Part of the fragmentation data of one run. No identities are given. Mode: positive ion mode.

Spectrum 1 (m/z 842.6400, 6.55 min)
184.072:14 759.559:1 784.582:100 842.634:30

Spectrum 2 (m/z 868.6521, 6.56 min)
184.075:13 767.568:2 784.565:1 785.588:11 808.037:1 809.588:4 810.599:100

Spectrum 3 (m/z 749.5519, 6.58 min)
184.073:2 266.286:5 267.284:3 279.271:4 280.269:4 364.261:48 365.265:33 385.274:81 386.277:100 508.281:4 509.284:6 607.503:5 608.513:38 731.524:8

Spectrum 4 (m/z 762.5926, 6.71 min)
125.001:1 184.074:33 185.077:10 186.079:4 760.160:1 762.591:100

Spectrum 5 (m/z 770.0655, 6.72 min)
86.098:2 125.000:4 184.074:100 185.077:14 628.536:8 760.586:19 761.586:22 762.596:10 767.137:2

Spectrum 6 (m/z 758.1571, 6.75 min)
125.000:5 184.074:100 185.075:2 739.606:4

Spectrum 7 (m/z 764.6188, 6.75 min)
184.074:53 185.077:28 186.077:26 187.082:7 253.255:3 387.280:4 579.538:100 623.491:3 623.523:6 705.482:4

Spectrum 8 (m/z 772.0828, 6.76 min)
86.098:3 124.999:4 184.073:100 185.075:15 577.504:3 599.488:4 600.500:2 723.474:3 723.509:2 724.504:3 760.584:37 761.552:2 761.584:16 762.599:2

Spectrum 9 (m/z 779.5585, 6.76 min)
184.074:1 478.326:9 478.343:2 504.348:11 523.326:1 577.511:2 596.529:6 596.549:2 607.561:3 638.554:2 651.420:4 760.574:5 779.559:100

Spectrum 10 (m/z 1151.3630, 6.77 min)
184.072:10 504.348:1 599.497:13 723.490:7 723.512:2 760.554:10 760.580:34 760.603:22 761.588:5 774.589:7 782.569:98 783.556:2 808.592:2 1151.350:100

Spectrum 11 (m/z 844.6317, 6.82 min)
184.073:17 761.551:2 761.589:3 786.601:100 832.599:2 844.633:65

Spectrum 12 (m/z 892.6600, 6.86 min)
184.080:16 506.366:33 526.323:14 651.551:8 810.579:17 834.582:66 834.613:100

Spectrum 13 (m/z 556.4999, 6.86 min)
257.215:21 257.229:14 283.226:15 285.241:15 313.278:29 339.298:20 371.229:53 521.456:100 539.481:15

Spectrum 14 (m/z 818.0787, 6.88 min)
184.086:3 502.317:12 526.325:8 810.578:14 810.623:14 818.078:100

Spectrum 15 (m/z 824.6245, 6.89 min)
162.957:2 184.073:19 603.549:2 765.433:3 765.483:25 824.614:100

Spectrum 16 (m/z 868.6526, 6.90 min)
184.075:14 810.553:3 810.602:100 810.637:5

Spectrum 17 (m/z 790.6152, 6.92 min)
184.074:10 185.077:5 186.078:5 187.082:1 649.516:2 747.481:1 790.612:100

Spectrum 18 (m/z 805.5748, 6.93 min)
184.074:5 502.334:13 506.360:7 521.306:4 603.528:4 603.550:1 663.436:1 663.450:4 663.461:1 664.270:1 665.463:3 718.574:2 786.619:1 805.573:100

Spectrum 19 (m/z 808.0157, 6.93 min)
146.988:8 184.073:100 185.084:5 506.362:4 625.510:38 625.535:12 652.549:8 749.488:8 749.506:33 786.589:20 786.609:35 787.579:24 787.619:42 788.600:6

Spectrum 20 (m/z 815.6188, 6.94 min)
184.072:11 185.075:5 186.081:4 815.622:100

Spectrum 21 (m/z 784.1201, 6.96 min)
86.097:3 184.074:100 185.075:13 502.319:2 759.565:1

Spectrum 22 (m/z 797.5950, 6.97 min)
125.002:3 184.074:100 185.077:9 625.512:5 656.572:3 738.528:3 749.511:8 786.598:50 787.602:4 795.065:4

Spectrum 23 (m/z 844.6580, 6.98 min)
184.074:13 786.599:100 844.651:22

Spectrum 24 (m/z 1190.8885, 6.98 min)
184.073:10 198.087:2 259.173:2 502.328:3 749.521:4 786.599:57 787.609:25 788.607:3 788.621:2 808.585:78 809.591:36 810.589:6 1048.752:2 1190.885:100

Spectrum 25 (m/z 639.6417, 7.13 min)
88.113:33 252.276:3 264.268:5 534.519:43 552.520:8 639.638:100

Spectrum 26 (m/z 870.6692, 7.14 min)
184.073:13 812.614:100 870.666:20

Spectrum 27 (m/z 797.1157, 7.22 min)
86.098:2 124.999:3 184.073:100 185.077:3 655.574:3 797.114:5

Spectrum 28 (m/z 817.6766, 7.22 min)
146.984:4 184.074:38 465.348:4 633.521:5 634.527:25 757.490:4 757.519:4 758.517:82 758.606:11 759.573:28 759.596:8 759.637:94 774.506:5 817.675:100

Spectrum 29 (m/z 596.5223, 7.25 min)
57.077:4 299.256:6 325.270:10 519.472:44 519.504:12 547.477:56 547.512:12 561.489:17 579.506:95 596.529:100

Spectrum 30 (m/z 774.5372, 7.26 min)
164.014:1 184.075:17 185.077:3 186.080:1 579.539:5 579.557:1 611.554:1 633.520:3 731.497:11 731.532:1 762.592:2 763.618:2 772.117:2 774.543:100

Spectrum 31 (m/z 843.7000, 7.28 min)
184.073:18 783.491:1 784.508:3 784.527:2 784.549:1 784.583:1 785.648:100 843.694:9

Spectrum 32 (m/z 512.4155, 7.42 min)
133.087:26 177.117:10 327.210:65 512.410:100

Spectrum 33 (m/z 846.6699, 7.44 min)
184.073:16 788.615:100

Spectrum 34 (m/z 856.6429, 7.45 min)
184.074:12 673.532:3 796.514:1 796.655:1 797.512:1 798.629:11 856.641:100

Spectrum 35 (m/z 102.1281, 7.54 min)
58.071:2 60.049:19 60.084:16 102.131:100

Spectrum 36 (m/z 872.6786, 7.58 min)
184.073:23 689.595:2 812.553:2 813.487:2 813.540:4 813.577:2 814.629:100 814.706:2

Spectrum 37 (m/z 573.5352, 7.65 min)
59.062:1 500.430:6 500.460:18 573.529:100

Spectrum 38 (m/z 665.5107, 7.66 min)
440.215:3 496.262:12 552.336:4 553.343:6 665.507:100

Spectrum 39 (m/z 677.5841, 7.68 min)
59.062:79 579.537:17 579.547:100 579.558:35 617.156:71

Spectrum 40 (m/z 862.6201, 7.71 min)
184.073:35 679.595:68 803.550:49 814.669:25 836.689:100

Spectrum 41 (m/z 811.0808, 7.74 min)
184.071:13 264.274:3 587.584:5 626.584:12 627.522:2 627.545:2 627.589:67 630.609:8 750.582:17 751.581:100 792.669:3

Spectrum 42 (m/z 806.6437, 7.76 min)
184.073:35 346.003:2 361.264:3 446.335:5 586.568:6 604.608:2 623.508:7 665.581:23 665.610:5 747.486:11 748.621:19 777.085:5 806.645:100

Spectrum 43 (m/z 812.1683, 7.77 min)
184.074:100 626.583:23 628.585:21 751.552:27 752.589:39 776.600:18 777.572:15 787.658:14 787.680:32 788.681:14 793.664:15 809.651:70 810.648:21 812.167:56

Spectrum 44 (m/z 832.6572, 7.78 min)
184.075:9 612.610:7 649.499:4 649.525:6 691.589:7 773.510:7 774.598:3 774.645:28 803.122:2 832.657:100

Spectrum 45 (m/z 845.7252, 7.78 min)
184.073:21 683.646:1 758.568:2 769.640:1 786.546:3 787.670:100 845.724:16

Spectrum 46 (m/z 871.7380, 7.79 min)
184.074:14 784.603:1 812.552:4 812.595:2 812.628:1 813.605:2 813.686:100 871.743:17

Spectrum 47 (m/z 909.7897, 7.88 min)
184.075:8 185.078:2 264.266:2 612.598:2 630.619:8 792.639:2 792.676:11 810.673:5 810.709:3 822.650:2 849.615:2 850.674:6 851.673:100 909.780:4

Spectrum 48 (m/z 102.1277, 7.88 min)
58.065:2 60.047:17 60.083:16 102.130:100

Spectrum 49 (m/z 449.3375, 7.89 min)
59.064:42 419.336:33 449.335:100

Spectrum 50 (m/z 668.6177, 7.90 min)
100.114:27 608.477:17 668.611:100

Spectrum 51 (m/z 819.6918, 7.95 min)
184.075:8 429.242:4 630.593:3 636.604:5 636.626:5 636.651:1 760.542:1 760.616:14 761.593:10 814.716:1 819.683:100

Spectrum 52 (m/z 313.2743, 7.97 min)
91.057:80 149.023:93 205.086:47 257.247:20 313.270:100

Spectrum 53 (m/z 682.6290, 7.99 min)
59.061:3 88.114:9 665.452:77 682.639:100

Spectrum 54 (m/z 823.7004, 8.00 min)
640.599:65 764.593:100

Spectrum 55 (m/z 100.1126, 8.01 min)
53.038:3 55.057:100 58.069:2 83.088:68 100.114:96

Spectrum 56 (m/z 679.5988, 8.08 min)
59.062:15 380.283:1 381.294:1 679.590:100

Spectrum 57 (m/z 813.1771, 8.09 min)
184.073:100 628.600:4 640.605:13 801.693:12 813.169:14 813.186:7

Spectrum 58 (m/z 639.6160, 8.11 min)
266.256:2 337.270:3 338.276:3 339.290:11 340.293:15 341.309:4 342.316:3 603.536:6 604.538:100 622.549:5

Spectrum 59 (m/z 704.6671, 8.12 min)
59.068:2 184.073:16 704.668:100

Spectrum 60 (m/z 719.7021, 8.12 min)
319.203:63 321.211:99 351.221:64 369.348:28 659.453:12 659.482:37 659.511:100

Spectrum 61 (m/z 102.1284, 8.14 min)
58.070:2 60.048:18 60.084:24 74.099:1 102.130:100

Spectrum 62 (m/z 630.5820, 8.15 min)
100.112:13 630.586:100

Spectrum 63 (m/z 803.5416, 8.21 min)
184.071:100 185.078:12 186.076:8 413.268:86 785.684:10 803.546:68

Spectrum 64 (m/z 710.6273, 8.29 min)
100.110:11 100.120:2 319.207:5 710.634:100

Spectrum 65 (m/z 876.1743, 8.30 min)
184.072:36 293.218:7 654.619:18 778.605:12 816.601:12 816.636:21 816.705:16 817.695:100 817.723:16 837.679:10 837.703:16 838.668:16 846.179:18 876.176:60

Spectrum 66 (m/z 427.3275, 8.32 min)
100.117:2 101.115:2 185.117:11 418.322:10 427.327:100

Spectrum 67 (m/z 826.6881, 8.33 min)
184.074:52 632.635:11 654.597:4 654.629:6 767.609:4 778.589:3 778.614:16 808.701:8 809.631:2 815.699:100 816.687:8

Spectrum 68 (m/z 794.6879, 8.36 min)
184.072:15 249.052:1 252.269:1 264.268:14 368.385:1 444.321:1 589.549:2 614.590:1 614.628:6 653.572:2 794.682:100

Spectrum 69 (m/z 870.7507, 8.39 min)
184.070:46 782.603:31 783.573:8 812.610:100 837.658:24 837.697:55 839.724:33 870.763:66

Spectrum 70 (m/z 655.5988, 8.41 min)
300.298:9 355.277:3 356.297:3 382.299:6 550.493:46 637.623:100 655.601:50

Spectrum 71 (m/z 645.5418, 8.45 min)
643.575:1 645.545:100

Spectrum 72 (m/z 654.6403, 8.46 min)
381.294:19 495.422:88 549.500:93 636.654:100

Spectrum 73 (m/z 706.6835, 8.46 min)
59.061:1 59.065:6 184.070:3 409.329:3 706.680:100

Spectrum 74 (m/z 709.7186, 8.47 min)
88.115:11 264.265:1 604.602:23 604.633:4 709.721:100

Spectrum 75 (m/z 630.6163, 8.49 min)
262.250:9 262.269:4 264.266:13 282.282:7 612.619:12 630.615:100

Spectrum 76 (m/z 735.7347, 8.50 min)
88.114:42 184.074:17 264.284:8 282.284:8 600.610:11 618.617:36 630.612:69 636.616:15 636.638:14 648.649:6 735.740:100

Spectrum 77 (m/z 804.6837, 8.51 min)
100.113:5 184.070:7 369.356:9 413.268:40 413.297:2 414.270:43 505.395:3 621.485:3 703.547:2 703.572:3 719.563:5 745.459:6 745.485:10 804.689:100

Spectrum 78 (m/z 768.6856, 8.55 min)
88.081:1 88.113:16 184.076:9 282.282:1 310.311:14 341.318:2 361.267:1 361.284:6 399.217:1 579.530:2 627.519:2 627.534:1 751.541:5 768.687:100

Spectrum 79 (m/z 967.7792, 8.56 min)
59.065:1 282.285:5 283.287:4 308.302:5 560.513:4 880.690:11 909.714:3 967.765:100

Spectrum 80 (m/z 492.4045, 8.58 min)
60.083:1 88.109:2 100.110:1 100.116:9 101.114:4 102.128:82 251.043:5 363.158:5 363.178:5 411.100:5 419.229:4 475.296:17 492.404:100

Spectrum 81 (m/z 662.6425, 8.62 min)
264.273:16 278.282:18 462.369:11 644.629:100 644.657:5 662.646:41

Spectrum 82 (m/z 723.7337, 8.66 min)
88.114:21 264.269:4 301.217:2 369.354:23 370.357:27 608.562:2 618.618:19 624.631:5 636.631:9 663.456:6 688.562:3 688.585:2 706.508:4 723.734:100

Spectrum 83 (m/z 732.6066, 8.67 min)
89.061:3 133.086:4 184.072:16 435.346:38 437.363:8 547.338:19 571.483:5 599.498:5 599.518:8 697.596:5 715.527:3 715.566:14 715.601:5 732.617:100

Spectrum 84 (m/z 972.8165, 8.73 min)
59.066:2 88.113:9 847.540:1 972.816:100

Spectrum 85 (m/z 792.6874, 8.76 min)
88.114:21 184.073:15 310.309:22 385.273:10 607.562:29 733.507:4 774.544:15 775.537:4 792.685:100

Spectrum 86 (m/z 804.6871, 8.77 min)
100.111:7 102.129:6 184.075:7 301.144:5 413.265:100 414.268:93 605.565:2 621.469:6 663.641:2 703.576:2 705.512:3 719.543:2 745.486:16 786.763:3

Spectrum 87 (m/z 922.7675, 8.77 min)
184.074:7 467.378:4 577.510:6 577.531:21 589.481:8 654.591:6 654.627:2 778.595:4 778.631:5 821.660:2 837.681:79 871.728:5 871.753:10 922.779:100

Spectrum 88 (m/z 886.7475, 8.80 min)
259.204:4 573.487:5 575.484:4 575.509:2 589.497:2 595.480:10 597.470:2 601.519:3 630.477:2 785.662:2 787.657:2 851.716:90 869.638:2 886.738:100

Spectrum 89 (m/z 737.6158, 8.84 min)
59.063:13 88.114:33 579.534:28 632.630:55 638.638:41 650.646:48 737.621:100

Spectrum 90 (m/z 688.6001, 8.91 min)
503.300:6 503.314:12 688.595:100

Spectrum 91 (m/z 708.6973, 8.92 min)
263.242:4 409.334:20 411.346:55 435.345:58 463.384:10 491.412:9 519.427:4 521.461:6 547.479:4 549.492:6 575.502:51 603.526:4 603.539:7 708.697:100

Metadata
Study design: Rats selectively bred for low (LCR) or high (HCR) running capacity were sampled at rest or after 10 minutes of exercise. Mitochondria isolated from gastrocnemius muscle were profiled by lipidomics-style LC-MS. The design compares exercise versus rest and the two lines.
Sample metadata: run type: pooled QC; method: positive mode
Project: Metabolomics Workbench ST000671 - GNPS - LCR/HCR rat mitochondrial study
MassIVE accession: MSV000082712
